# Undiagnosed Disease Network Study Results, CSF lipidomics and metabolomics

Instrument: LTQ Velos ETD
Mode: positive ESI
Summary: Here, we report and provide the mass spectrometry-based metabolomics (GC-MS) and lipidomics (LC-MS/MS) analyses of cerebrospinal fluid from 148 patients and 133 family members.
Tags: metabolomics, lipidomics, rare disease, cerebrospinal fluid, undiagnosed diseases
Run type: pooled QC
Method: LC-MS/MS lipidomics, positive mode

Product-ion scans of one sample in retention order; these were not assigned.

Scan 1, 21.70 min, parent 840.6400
183.996 100
185.029 20
186.030 9
782.549 6
793.610 4
822.714 3
780.400 2
763.679 2
525.403 2
555.386 2

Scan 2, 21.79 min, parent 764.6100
184.032 100
185.048 26
186.076 8

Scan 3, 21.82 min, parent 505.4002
505.407 100
497.121 62
447.290 40
487.497 28
488.394 21
445.216 7
469.335 6
446.276 5
253.047 5
429.376 4
417.369 4
477.827 4
375.078 4
470.416 4
461.220 3
393.244 3
413.083 3
357.219 3
235.211 2
486.177 2
463.119 2
473.182 2
464.438 2
443.278 2
281.138 2
181.211 2
166.023 2
169.091 2
448.521 2
407.356 2
431.244 2
476.487 2
455.392 2
283.334 2
364.412 2
449.515 2

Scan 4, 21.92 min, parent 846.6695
788.685 100
504.407 74
846.681 54
787.559 28
810.724 27
506.322 24
829.678 20
828.654 17
811.793 16
283.237 12
816.967 11
309.338 10
786.632 8
826.596 8
661.764 7
184.120 6
575.598 4
704.559 3
747.135 3
705.661 3
718.562 3
594.868 3
785.388 3
814.788 3
478.361 3
804.625 2
617.271 2
783.882 2
606.278 2
465.342 2
809.718 2
600.372 2

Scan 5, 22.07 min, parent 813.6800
183.980 100
795.651 31
185.025 27
186.016 10
754.551 8
796.536 5
753.548 4

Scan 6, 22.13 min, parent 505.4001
497.026 100
505.395 86
487.383 37
488.402 18
445.272 17
447.188 14
407.331 13
446.282 8
425.338 8
443.315 6
421.133 6
364.320 6
462.441 5
291.049 5
408.350 5
473.140 5
469.388 5
429.397 5
459.361 5
371.025 5
343.163 5
393.079 4
425.962 4
444.217 4
267.001 4
448.033 4
283.130 3
293.247 3
417.271 3
454.886 3
337.198 3
475.220 3
221.172 3
400.331 3
271.183 3
431.304 3

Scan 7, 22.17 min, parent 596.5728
133.086 100
211.206 64
205.119 47
323.670 47
588.261 45
414.229 44
394.767 42
289.896 42
166.194 40
218.790 40
166.983 38

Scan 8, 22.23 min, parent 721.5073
184.074 100
625.567 19
151.867 18
100.974 18
400.268 17
557.205 17
581.586 17
473.358 16
193.832 16
597.603 16

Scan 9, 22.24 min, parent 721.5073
703.447 100
661.303 58
663.308 50
685.156 48
704.617 28
580.742 22
636.314 22
647.520 19
685.996 19
184.059 18
635.240 17
623.182 17
662.168 17
571.945 17
551.476 16
665.545 15
675.530 14
578.797 14
687.192 14
679.579 13
389.398 13
659.310 13
491.255 12
465.517 12
621.467 12
683.498 12
633.553 12
658.373 12
645.439 12
437.253 12
507.345 11
493.300 11
255.269 10
602.485 9
501.432 9
674.801 9

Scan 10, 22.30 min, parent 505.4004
505.395 100
497.023 66
487.381 30
488.373 13
445.116 9
447.269 8
469.343 8
281.134 7
283.060 5
411.262 5
370.989 5
470.277 4
421.100 4
463.278 4
385.298 4
417.084 4
446.358 4
489.380 3
486.515 3
407.258 3
343.188 3
362.018 3
334.920 3
387.223 3
477.443 3
461.266 3
253.179 3
431.286 3
429.285 3
413.321 3
337.343 3
365.143 3
224.897 3
475.284 2
386.152 2
282.142 2

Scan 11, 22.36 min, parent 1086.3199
1068.407 100
1001.570 48
1028.255 23
1026.087 23
936.513 21
958.275 21
964.518 18
1056.683 17
786.660 15
1042.000 13
1045.264 13
773.554 12
856.915 12
722.551 12
698.332 11
1069.232 11
1036.888 11
1004.706 10
822.584 10
870.671 9
1050.663 9
736.688 9
974.677 9
614.551 9
619.691 9
492.210 9
1015.021 9
325.246 9
993.929 9
862.667 9
1012.190 9
805.789 9
1026.844 8
1036.008 8
495.349 8
761.310 8

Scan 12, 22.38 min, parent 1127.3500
1109.758 100
1108.696 47
1113.037 34
1039.148 31
1069.007 27
1042.305 24
828.771 21
1097.020 21
1026.702 20
522.434 18
533.388 16
961.631 15
353.325 15
748.509 15
611.426 13
680.262 13
733.348 13
509.278 12
1097.706 12
957.641 12
985.740 12
1111.068 12
1008.740 11
817.742 11
941.445 11
890.302 11
895.292 11
461.257 11
1067.477 10
801.432 10
1083.455 10
843.421 10
769.258 10
856.393 10
871.771 10
473.385 9

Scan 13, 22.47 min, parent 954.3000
905.277 100
904.597 31
237.064 10
683.205 3
903.423 3
238.106 3
239.046 2

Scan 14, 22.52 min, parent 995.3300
741.547 100
977.758 74
934.816 55
906.866 52
829.790 46
959.747 45
630.517 38
937.028 38
976.649 36
742.478 33
594.887 33
890.079 32
749.259 29
958.814 28
727.505 27
374.244 24
909.548 24
952.928 24
935.578 24
888.318 23
673.343 22
951.748 21
734.508 19
879.711 19
923.960 17
561.275 17
812.874 17
957.848 16
579.668 16
978.762 16
655.287 16
404.041 16
931.368 16
776.678 15
783.672 14
646.173 13

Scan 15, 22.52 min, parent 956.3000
237.080 100
239.076 51
238.080 43
240.077 8
163.061 5
311.099 5
223.064 4
312.100 3
225.057 3
241.075 2
207.068 2
313.096 2

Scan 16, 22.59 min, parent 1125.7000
1011.572 100
955.575 74
1067.619 40
899.501 37
841.475 18
1108.879 16
772.569 15
1065.761 10
1107.800 10
1040.683 10
771.587 10
954.961 8
1012.186 6
376.386 4
869.420 4
475.290 3
799.609 3
975.387 3
843.555 3
443.292 3
756.320 3
1087.699 3
544.183 2
1009.576 2
473.212 2
696.668 2
809.592 2
953.701 2

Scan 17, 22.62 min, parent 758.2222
281.052 100
341.018 72
299.062 63
415.038 57
149.045 56
221.085 49
359.029 46
355.070 44
225.043 26
147.066 18
429.089 17
344.977 14
239.096 14
326.966 12
285.010 12
207.033 10
267.000 8
475.005 7
167.056 6
400.985 5
503.109 4
223.064 3
295.104 3
460.953 2
324.987 2
209.012 2

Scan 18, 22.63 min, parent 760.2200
281.052 100
149.045 82
299.062 63
221.085 59
341.019 58
282.052 46
359.029 40
415.037 39
417.036 37
343.016 37
283.049 36
355.071 36
342.019 35
225.044 30
147.066 28
416.038 28
300.063 27
301.060 24
184.074 24
361.027 23
357.068 23
360.030 22
356.071 22
239.095 16
222.086 16
207.033 12
223.080 12
344.977 11
285.011 11
429.090 10
150.044 10
431.088 10
326.965 9
151.042 9
267.000 9
226.043 9

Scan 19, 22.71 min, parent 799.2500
184.042 100
781.693 24
739.625 13
547.441 3
738.832 3
781.037 2
740.676 2

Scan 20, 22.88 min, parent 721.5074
184.073 100
628.762 30
575.314 28
252.946 27
194.170 26
354.975 26
362.814 26
601.284 25
590.489 24
715.717 24
308.669 24
225.195 21

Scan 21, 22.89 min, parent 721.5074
721.505 100
703.634 10
661.334 8
663.410 7
702.802 5
685.643 4
636.870 3
660.107 2
704.735 2
662.697 2
591.297 2
677.310 2
679.390 2
621.202 2
571.325 2
478.529 2
461.356 2
689.591 2
647.296 2
537.664 2
470.368 1
184.075 1
503.194 1
479.329 1
623.695 1
633.669 1
391.395 1
645.419 1
439.293 1
480.886 1
417.320 1
615.563 1
531.239 1
507.476 1
565.223 1
629.748 1

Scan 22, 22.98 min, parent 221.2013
203.195 100
204.104 48
175.183 37
161.015 36
162.060 34
163.181 29
165.157 23
193.042 22
136.170 21
151.181 17
149.139 13
189.138 8
123.037 8
125.066 7
180.135 6
113.134 6
139.106 6
111.119 6
109.119 5
122.091 5
205.070 5

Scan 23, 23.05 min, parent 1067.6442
899.458 100
955.519 91
843.396 81
787.333 18
1011.584 16
731.275 2

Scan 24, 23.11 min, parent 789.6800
184.036 100
185.028 27
771.717 27
186.032 9
733.348 8

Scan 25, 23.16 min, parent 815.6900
184.040 100
797.757 34
185.073 26
186.061 11
796.697 7
798.810 5
799.807 3
757.745 3

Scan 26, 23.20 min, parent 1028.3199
237.080 100
238.080 23
239.076 16
223.064 7
311.098 5
207.069 4
163.061 4
225.045 2

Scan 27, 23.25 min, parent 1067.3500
1011.641 100
955.610 17
1007.317 4
1048.792 4
1049.691 4
983.277 3

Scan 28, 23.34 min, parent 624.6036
606.692 100
616.208 97
607.503 82
566.545 71
596.865 50
564.430 49
568.462 45
454.697 30
618.676 23
537.957 19
588.521 18
314.122 18
573.290 18
580.576 17
458.476 17
539.314 17
441.053 17
550.071 16
615.495 16
355.240 16
491.195 16
309.335 15
592.511 13
567.412 13
468.533 12
546.648 12
153.171 12
505.286 11
493.278 11
478.226 10
533.301 10
376.200 10
494.315 10
234.164 10
436.162 9
145.012 9

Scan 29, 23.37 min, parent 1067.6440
955.519 100
899.458 21
1011.583 11
843.396 3

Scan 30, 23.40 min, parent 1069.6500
957.526 100
956.525 27
901.465 20
1013.590 12
900.462 8
845.401 3

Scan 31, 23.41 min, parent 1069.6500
1013.736 100
1013.072 23
957.642 11
956.669 3

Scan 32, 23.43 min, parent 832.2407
355.071 100
281.052 49
221.085 47
149.045 31
299.062 29
341.019 26
415.038 25
285.011 19
359.029 18
225.043 15
400.986 13
239.096 12
267.000 12
147.066 10
344.978 8
326.967 7
207.033 7
429.090 5
418.997 4
167.056 3
489.056 3
295.104 2

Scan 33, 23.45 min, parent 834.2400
355.070 100
221.085 76
357.068 70
281.052 68
356.071 50
149.045 50
299.062 39
341.019 30
285.010 28
283.049 28
225.043 26
282.052 24
415.038 22
343.016 21
147.066 21
239.096 20
222.085 19
359.029 19
417.035 18
223.081 18
301.060 16
267.001 16
342.019 13
400.983 12
361.026 12
300.063 12
402.983 10
416.040 9
360.029 8
287.008 7
207.033 7
344.976 7
151.041 7
268.997 7
167.055 7
286.009 7

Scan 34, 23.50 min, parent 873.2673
813.790 100
855.540 61
309.233 55
854.773 53
814.905 40
812.893 28
710.657 23
856.398 22
711.645 20
829.610 19
826.674 17
799.661 15
798.944 15
689.586 15
745.508 14
827.869 12
310.385 12
837.675 12
723.399 11
755.621 10
788.115 9
796.781 8
835.654 7
797.435 7
838.498 7
591.197 6
659.782 6
757.642 6
810.740 6
771.766 6
795.875 5
371.301 5
681.820 5
685.386 5
369.103 5
604.844 5

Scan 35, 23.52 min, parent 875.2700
815.735 100
816.712 60
857.870 35
839.694 21
840.734 16
814.765 14
857.116 13
845.704 11
712.664 10
817.642 10
841.723 9
801.931 7
575.731 6
858.782 6
527.215 5
670.702 5
251.239 5
773.819 5
309.217 5
790.343 4
790.974 4
860.811 4
475.197 4
591.574 4
835.112 4
834.019 4
587.616 4
656.367 4
577.088 4
503.446 4
555.332 4
629.689 4
793.614 4
822.771 4
541.382 3
510.459 3

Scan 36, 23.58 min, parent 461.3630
289.088 100
141.103 77
303.142 75
155.109 63
99.070 42
307.125 37
85.087 36
321.161 34
148.956 9
443.409 8
83.034 8
403.133 6
452.810 6
401.204 4
444.291 3
97.100 2
376.097 2
329.176 2
387.332 2
442.674 2

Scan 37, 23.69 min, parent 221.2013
203.128 100
204.015 33
162.014 26
161.117 21
165.141 20
193.064 15
133.160 14
136.127 13
175.088 11
155.112 7
121.158 6
125.069 6
180.033 6
209.161 4
164.117 4
113.100 4
195.104 4
185.206 3
137.164 3
165.972 2
149.039 2

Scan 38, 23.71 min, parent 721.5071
661.352 100
704.599 92
703.614 79
663.519 66
685.444 38
702.690 35
595.412 26
637.138 23
689.554 21
636.221 20
327.247 20
647.507 19
686.832 18
639.448 17
623.516 16
620.188 16
465.380 16
493.464 14
505.346 12
633.463 12
605.434 12
387.278 11
571.201 11
591.457 11
369.281 11
713.236 11
662.527 11
665.459 10
325.177 10
660.038 10
245.056 9
692.815 9
237.234 9
575.372 9
491.315 9
549.429 9

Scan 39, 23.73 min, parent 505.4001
496.828 100
487.328 64
488.334 39
497.513 32
447.080 28
445.185 25
407.248 24
253.071 15
449.278 14
477.314 9
469.416 9
375.276 8
417.399 7
430.353 7
378.229 7
420.327 7
446.410 7
364.681 7
385.255 6
123.074 6
283.074 6
443.102 6
461.716 6
420.993 5
169.122 5
463.189 5
165.117 5
297.178 5
405.236 5
311.358 4
448.073 4
323.041 4
400.300 4
406.391 4
421.690 4
211.270 4

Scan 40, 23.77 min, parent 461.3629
289.117 100
303.103 89
141.108 83
155.134 62
99.099 47
85.114 40
307.163 38
321.182 28
443.347 14
149.077 10
83.094 9
287.917 5
452.997 5
401.152 5
403.213 3
444.263 3
237.124 2
286.906 2
